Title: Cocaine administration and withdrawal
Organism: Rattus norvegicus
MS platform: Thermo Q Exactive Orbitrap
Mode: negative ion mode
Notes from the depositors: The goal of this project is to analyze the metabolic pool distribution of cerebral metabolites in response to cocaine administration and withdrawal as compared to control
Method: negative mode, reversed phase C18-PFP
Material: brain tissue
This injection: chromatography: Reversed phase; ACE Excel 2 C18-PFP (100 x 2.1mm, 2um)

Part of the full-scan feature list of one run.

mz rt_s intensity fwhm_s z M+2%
895.3 311 1.5e4 3 - -
262.2 311 1.3e4 4 - -
771.2 311 1.1e4 4 - -
649.4 311 1.1e4 2 - -
995.2 311 1.1e4 2 - -
384.4 311 9.0e3 3 - -
352.4 311 6.3e3 4 - -
522.4 311 5.8e3 3 - -
859.0 312 2.8e4 3 - -
370.2 312 1.7e4 2 - -
291.3 312 1.3e4 2 - -
306.2 312 1.0e4 2 - -
950.3 312 9.1e3 2 - -
916.9 312 8.1e3 3 - -
463.3 312 8.0e3 2 - -
930.0 312 7.1e3 4 - -
897.8 312 6.4e3 6 - -
883.1 312 6.2e3 7 - -
879.3 312 6.1e3 5 - -
633.6 312 6.1e3 5 - -
443.3 312 6.1e3 7 - -
712.9 312 5.8e3 13 - -
267.3 312 2.3e4 3 1 -
287.2 312 2.3e4 3 - -
956.9 312 1.7e4 8 - -
903.4 312 1.6e4 2 - -
419.2 312 9.6e3 2 - -
195.2 312 8.9e3 2 - -
541.2 312 8.7e3 4 - -
758.7 312 8.0e3 2 - -
219.3 312 7.3e3 5 - -
289.2 312 6.9e3 5 - -
943.8 312 6.8e3 5 - -
454.4 312 6.3e3 4 - -
169.1 312 6.2e3 1 - -
372.3 312 6.1e3 2 - -
970.8 312 5.7e3 3 - -
456.5 312 5.6e3 3 - -
277.2 312 3.9e4 2 - -
461.3 312 2.6e4 2 - -
387.2 312 1.6e4 2 - -
957.4 312 1.4e4 3 - -
414.8 312 1.3e4 5 - -
900.3 312 1.3e4 9 - -
383.3 312 1.0e4 3 - -
924.2 312 1.0e4 3 - -
388.2 312 9.8e3 3 - -
348.6 312 9.4e3 2 - -
980.0 312 8.8e3 2 - -
855.6 312 7.8e3 4 - -
891.4 312 6.9e3 2 - -
198.1 312 6.7e3 3 - -
523.4 312 5.7e3 3 - -
832.1 313 1.8e4 4 - -
243.1 313 1.4e4 2 - -
885.3 313 1.2e4 3 - -
850.4 313 1.1e4 4 - -
410.4 313 1.1e4 4 - -
418.3 313 9.7e3 4 - -
803.3 313 7.8e3 3 - -
351.3 313 7.3e3 3 - -
933.6 313 5.9e3 5 - -
403.2 313 2.4e4 2 - -
886.5 313 2.4e4 5 - -
400.0 313 2.3e4 2 - -
354.3 313 2.2e4 4 - -
613.5 313 1.5e4 3 - -
375.2 313 1.5e4 2 - -
901.1 313 1.5e4 4 - -
645.6 313 1.2e4 4 - -
159.0 313 9.3e3 3 - -
452.2 313 9.1e3 5 - -
538.2 313 9.0e3 2 - -
464.5 313 9.0e3 3 - -
931.2 313 8.2e3 5 - -
866.0 313 8.1e3 4 - -
465.5 313 8.1e3 2 - -
841.5 313 8.1e3 4 - -
374.3 313 8.0e3 4 - -
368.2 313 7.9e3 4 - -
941.9 313 7.8e3 2 - -
455.5 313 7.0e3 10 - -
158.2 313 6.9e3 2 - -
155.2 313 6.1e3 8 - -
817.5 313 6.0e3 2 - -
689.4 313 5.5e3 2 - -
657.3 313 5.5e3 3 - -
832.6 314 3.0e4 5 - -
915.1 314 1.7e4 2 1 -
457.4 314 1.5e4 4 - -
582.0 314 1.3e4 3 - -
945.8 314 1.3e4 2 - -
921.3 314 9.4e3 2 - -
918.9 314 8.8e3 3 - -
555.1 314 8.3e3 3 - -
245.3 314 7.3e3 2 - -
585.4 314 6.0e3 4 - -
999.7 314 5.6e3 2 - -
685.4 314 3.0e4 1 - -
435.3 314 3.0e4 1 1 -
939.6 314 2.1e4 4 - -
943.0 314 1.4e4 5 - -
958.4 314 1.3e4 5 - -
854.4 314 1.1e4 5 - -
925.9 314 1.1e4 6 - -
553.5 314 1.1e4 1 - -
936.4 314 1.0e4 2 - -
481.5 314 1.0e4 1 - -
479.4 314 1.0e4 2 - -
488.3 314 8.5e3 3 - -
966.9 314 7.1e3 3 - -
390.2 314 6.9e3 7 - -
908.4 314 6.8e3 2 - -
571.1 314 6.8e3 6 - -
693.4 314 6.6e3 7 - -
151.1 314 6.5e3 4 - -
984.1 314 5.9e3 6 - -
774.0 314 5.8e3 6 - -
442.3 314 3.1e4 2 - -
604.7 314 2.7e4 2 1 -
783.8 314 2.7e4 2 1 -
580.8 314 2.1e4 2 - -
497.2 314 2.1e4 3 - -
335.3 314 1.7e4 2 - -
634.0 314 1.5e4 4 - -
328.3 314 1.4e4 2 - -
971.6 314 1.3e4 3 - -
985.6 314 1.2e4 2 - -
444.3 314 1.2e4 2 - -
606.4 314 1.1e4 5 - -
996.5 314 9.4e3 2 - -
507.5 314 9.4e3 4 - -
700.7 314 9.2e3 6 - -
673.4 314 8.5e3 3 - -
179.0 314 7.3e3 3 - -
187.2 314 7.3e3 6 - -
469.2 314 6.8e3 4 - -
545.3 314 6.5e3 6 - -
615.5 314 6.1e3 4 - -
659.4 314 5.8e3 3 - -
365.1 315 4.0e4 3 - -
463.9 315 3.4e4 2 - -
569.1 315 2.6e4 2 - -
238.2 315 2.2e4 2 - -
771.6 315 1.7e4 3 - -
425.4 315 1.5e4 2 - -
371.3 315 1.3e4 3 - -
448.8 315 1.2e4 4 - -
898.0 315 1.2e4 7 - -
521.4 315 1.0e4 2 - -
477.2 315 1.0e4 6 - -
177.1 315 1.0e4 1 - -
988.3 315 9.7e3 4 - -
565.3 315 9.3e3 4 - -
968.2 315 8.7e3 3 - -
420.4 315 7.7e3 3 - -
231.1 315 7.7e3 5 - -
840.8 315 7.2e3 2 - -
562.0 315 7.2e3 2 - -
821.1 315 5.9e3 5 - -
339.4 315 3.7e4 2 1 -
364.8 315 3.2e4 3 - -
592.4 315 3.1e4 2 - -
846.4 315 2.7e4 3 - -
310.3 315 2.5e4 2 - -
323.2 315 2.2e4 3 - -
360.9 315 1.9e4 4 - -
489.2 315 1.7e4 2 - -
903.5 315 1.7e4 2 - -
492.6 315 1.3e4 3 - -
467.5 315 1.1e4 4 - -
342.3 315 1.1e4 3 - -
621.7 315 1.0e4 5 - -
870.4 315 8.7e3 4 - -
653.1 315 8.5e3 4 - -
686.8 315 7.7e3 3 - -
770.5 315 5.6e3 4 - -
293.2 315 3.9e4 2 - -
398.0 315 3.3e4 3 - -
358.9 315 2.7e4 4 - -
896.1 315 2.3e4 4 - -
321.3 315 1.6e4 7 - -
431.3 315 1.1e4 3 - -
411.3 315 9.7e3 2 - -
369.2 315 8.1e3 4 - -
607.6 315 7.3e3 3 1 -
909.2 315 6.8e3 4 - -
938.1 315 6.8e3 8 - -
797.0 315 5.5e3 4 - -
359.4 316 3.2e4 3 - -
382.9 316 1.7e4 2 - -
632.0 316 1.3e4 2 - -
230.2 316 1.2e4 2 - -
837.2 316 1.0e4 1 1 -
797.8 316 6.0e3 3 - -
379.3 316 5.6e3 2 - -
579.4 316 5.5e3 2 - -
359.3 316 3.5e4 2 - -
902.2 316 3.3e4 7 - -
810.6 316 3.3e4 8 - -
952.0 316 2.1e4 4 - -
939.2 316 2.0e4 2 1 -
373.2 316 1.7e4 3 - -
942.2 316 1.5e4 5 1 -
959.6 316 1.4e4 6 - -
728.7 316 1.4e4 4 - -
634.7 316 1.3e4 2 - -
914.0 316 1.3e4 2 - -
730.1 316 1.2e4 5 - -
965.9 316 1.0e4 2 - -
871.1 316 1.0e4 3 - -
986.8 316 1.0e4 4 - -
229.1 316 8.5e3 2 - -
169.2 316 7.9e3 4 - -
852.7 316 7.5e3 2 - -
404.4 316 6.7e3 3 - -
515.1 316 5.4e3 3 - -
372.5 317 3.7e4 3 - -
287.2 317 3.4e4 2 - -
296.5 317 2.1e4 4 - -
284.3 317 1.3e4 3 - -
908.3 317 8.4e3 2 - -
664.6 317 7.5e3 3 - -
269.3 317 4.0e4 2 - -
542.3 317 3.8e4 2 1 -
917.8 317 2.4e4 2 - -
894.8 317 2.2e4 6 - -
828.5 317 1.7e4 3 - -
906.1 317 1.6e4 3 1 -
270.2 317 1.6e4 2 - -
904.1 317 1.4e4 5 - -
930.6 317 1.3e4 4 - -
823.8 317 1.3e4 3 - -
288.2 317 1.3e4 2 - -
682.0 317 1.1e4 3 - -
324.3 317 1.1e4 4 - -
477.8 317 1.1e4 3 - -
968.7 317 1.0e4 4 - -
564.3 317 9.3e3 2 - -
792.3 317 8.8e3 6 - -
830.1 317 6.5e3 3 - -
718.5 317 5.8e3 2 - -
344.2 317 5.7e3 3 - -
822.0 317 2.2e4 10 - -
957.9 317 2.1e4 3 1 -
478.9 317 2.1e4 2 - -
951.2 317 2.0e4 7 - -
927.1 317 1.6e4 3 - -
845.8 317 1.5e4 6 - -
682.7 317 1.3e4 3 - -
444.4 317 1.3e4 2 - -
448.4 317 1.1e4 2 - -
941.2 317 1.1e4 3 - -
692.4 317 1.1e4 3 - -
670.6 317 1.0e4 3 - -
978.5 317 9.6e3 3 - -
242.3 317 6.9e3 3 - -
518.3 318 3.9e4 3 - -
421.3 318 3.6e4 2 1 -
353.3 318 3.4e4 3 - -
832.1 318 3.4e4 3 - -
470.2 318 2.7e4 1 - -
890.2 318 2.2e4 4 1 -
824.6 318 2.2e4 5 - -
398.5 318 2.2e4 2 - -
450.4 318 2.1e4 2 - -
928.4 318 2.0e4 3 1 -
904.8 318 1.8e4 1 - -
898.4 318 1.8e4 3 - -
622.8 318 1.7e4 5 - -
298.1 318 1.6e4 2 - -
926.3 318 1.3e4 1 - -
948.3 318 1.0e4 4 - -
562.6 318 7.8e3 3 - -
672.4 318 6.7e3 2 - -
816.7 318 6.3e3 3 - -
855.6 318 1.9e4 2 - -
970.1 318 1.2e4 4 - -
949.9 318 1.1e4 5 - -
491.5 318 1.1e4 3 - -
966.9 318 1.1e4 3 - -
798.3 318 1.0e4 3 - -
461.3 318 9.5e3 1 - -
219.3 318 9.1e3 3 - -
934.3 318 9.0e3 4 - -
644.8 318 3.7e4 6 - -
615.1 318 2.9e4 2 - -
822.6 318 2.8e4 4 - -
157.1 318 2.8e4 2 - -
475.2 318 2.3e4 3 - -
910.2 318 2.3e4 2 - -
289.2 318 1.8e4 4 - -
864.3 318 1.8e4 5 - -
427.3 318 1.4e4 1 - -
361.2 318 1.2e4 8 - -
581.3 318 1.1e4 2 - -
881.5 318 1.1e4 3 - -
712.4 318 1.1e4 2 - -
483.1 318 7.4e3 2 - -
165.1 318 6.0e3 6 - -
760.4 319 3.3e4 2 - -
495.4 319 3.2e4 2 - -
905.4 319 2.5e4 3 - -
726.7 319 2.1e4 5 - -
937.4 319 2.0e4 2 - -
871.6 319 1.7e4 2 - -
920.1 319 1.7e4 2 - -
961.2 319 1.4e4 3 - -
207.1 319 1.3e4 1 - -
591.3 319 1.0e4 2 - -
655.6 319 1.0e4 3 - -
643.6 319 8.9e3 1 - -
223.3 319 8.5e3 3 - -
785.5 319 5.5e3 3 - -
810.5 319 3.8e4 8 - -
295.3 319 3.6e4 1 - -
399.3 319 3.4e4 3 - -
850.2 319 3.3e4 2 - -
797.5 319 2.9e4 3 - -
633.7 319 2.9e4 3 - -
672.8 319 2.8e4 4 - -
309.3 319 2.2e4 2 - -
925.4 319 1.8e4 4 - -
783.7 319 1.7e4 4 - -
690.5 319 1.1e4 3 - -
881.0 319 1.1e4 5 - -
567.6 319 1.0e4 3 - -
680.5 319 1.0e4 2 - -
561.6 319 5.7e3 4 - -
322.4 320 3.8e4 3 - -
552.6 320 3.6e4 2 - -
811.6 320 3.6e4 3 - -
809.6 320 1.9e4 5 - -
885.7 320 1.9e4 7 - -
921.2 320 1.7e4 5 - -
143.1 320 1.7e4 5 - -
973.3 320 1.4e4 5 - -
453.7 320 1.1e4 2 - -
899.3 320 3.8e4 2 - -
367.5 320 3.6e4 2 - -
717.6 320 3.6e4 2 - -
386.8 320 3.4e4 2 - -
649.7 320 3.1e4 5 - -
971.6 320 2.7e4 2 - -
375.2 320 2.3e4 4 - -
685.4 320 2.1e4 3 - -
677.6 320 2.1e4 4 - -
830.6 320 1.7e4 3 - -
892.4 320 1.5e4 3 - -
189.0 320 7.6e3 5 - -
497.2 320 3.6e4 3 - -
409.3 320 3.5e4 2 - -
658.5 320 3.5e4 2 - -
715.1 320 2.6e4 2 - -
924.1 320 2.6e4 4 - -
492.8 320 2.4e4 4 - -
457.4 320 2.3e4 3 - -
518.7 320 2.1e4 3 - -
813.7 320 2.1e4 3 - -
101.1 320 2.0e4 2 - -
817.5 320 1.9e4 2 - -
316.2 320 1.6e4 3 - -
514.5 320 1.5e4 3 - -
369.4 320 1.4e4 5 - -
897.0 320 1.4e4 4 - -
405.4 320 1.4e4 4 - -
158.2 320 1.1e4 3 - -
788.5 320 8.9e3 2 - -
385.9 320 5.4e3 4 - -
597.7 321 3.7e4 2 - -
199.2 321 3.0e4 4 - -
415.0 321 2.6e4 2 - -
725.4 321 2.5e4 3 - -
715.7 321 2.1e4 3 - -
613.4 321 2.1e4 3 - -
796.5 321 1.9e4 6 - -
699.0 321 1.7e4 5 - -
974.0 321 1.5e4 2 - -
920.5 321 2.1e4 3 - -
336.8 321 1.9e4 4 - -
419.4 321 9.5e3 4 - -
901.5 322 3.9e4 3 - -
700.6 322 2.4e4 3 - -
556.4 322 2.1e4 3 - -
531.4 322 1.9e4 2 - -
851.6 322 1.3e4 1 - -
315.3 322 3.5e4 3 - -
403.5 322 2.7e4 5 - -
827.7 322 2.1e4 3 - -
956.6 322 1.7e4 3 - -
822.1 322 1.7e4 1 - -
141.2 322 8.5e3 3 - -
239.1 322 6.4e3 3 - -
784.4 322 3.1e4 4 - -
727.1 322 2.9e4 2 - -
95.1 322 1.4e4 7 - -
575.1 322 1.2e4 3 - -
501.2 322 9.8e3 3 - -
85.1 322 9.7e3 7 - -
812.5 322 9.5e3 5 - -
